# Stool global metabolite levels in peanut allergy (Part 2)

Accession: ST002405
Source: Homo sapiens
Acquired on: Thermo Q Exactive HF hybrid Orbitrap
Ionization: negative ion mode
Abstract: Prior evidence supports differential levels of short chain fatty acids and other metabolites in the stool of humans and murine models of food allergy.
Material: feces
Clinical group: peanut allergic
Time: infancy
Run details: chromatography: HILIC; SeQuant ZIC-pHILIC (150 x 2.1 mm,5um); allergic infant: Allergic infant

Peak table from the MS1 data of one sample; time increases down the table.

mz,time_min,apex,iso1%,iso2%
291.0719,5.47,1.8e5,-,-
177.0763,5.47,9.7e4,-,-
219.1234,5.47,7.8e4,-,-
175.0240,5.47,6.6e4,-,-
199.0758,5.47,5.1e4,-,-
394.1349,5.47,4.4e4,-,-
183.0656,5.47,4.2e4,-,-
300.3509,5.49,1.3e5,-,-
227.0557,5.49,1.3e5,-,-
357.1013,5.49,7.0e4,-,-
129.0550,5.49,6.7e4,-,-
172.0609,5.49,6.3e4,-,-
226.0554,5.49,5.7e4,-,-
138.0555,5.49,5.6e4,-,-
378.1559,5.49,5.3e4,-,-
387.1083,5.49,4.6e4,-,-
281.2484,5.49,4.3e4,-,-
233.1547,5.49,4.1e4,-,-
166.0448,5.51,2.7e5,25,-
222.0438,5.51,2.0e5,-,-
258.1547,5.51,9.4e4,34,-
153.0413,5.51,7.6e4,-,-
367.2120,5.51,6.1e4,-,-
224.1036,5.51,5.6e4,-,-
158.0605,5.51,5.2e4,-,-
122.9667,5.51,4.2e4,-,-
238.0719,5.53,1.7e5,17,-
197.0675,5.53,1.5e5,-,-
155.0344,5.53,1.2e5,-,-
311.6658,5.53,9.9e4,-,-
171.0657,5.53,9.8e4,-,-
453.1188,5.53,9.3e4,44,-
271.0457,5.53,8.9e4,-,-
125.0235,5.53,8.3e4,-,-
329.1832,5.53,6.6e4,-,-
138.0191,5.53,5.0e4,-,-
597.2737,5.53,4.9e4,-,-
139.0395,5.53,4.9e4,-,-
74.9896,5.53,4.8e4,-,-
123.0274,5.56,1.6e5,-,-
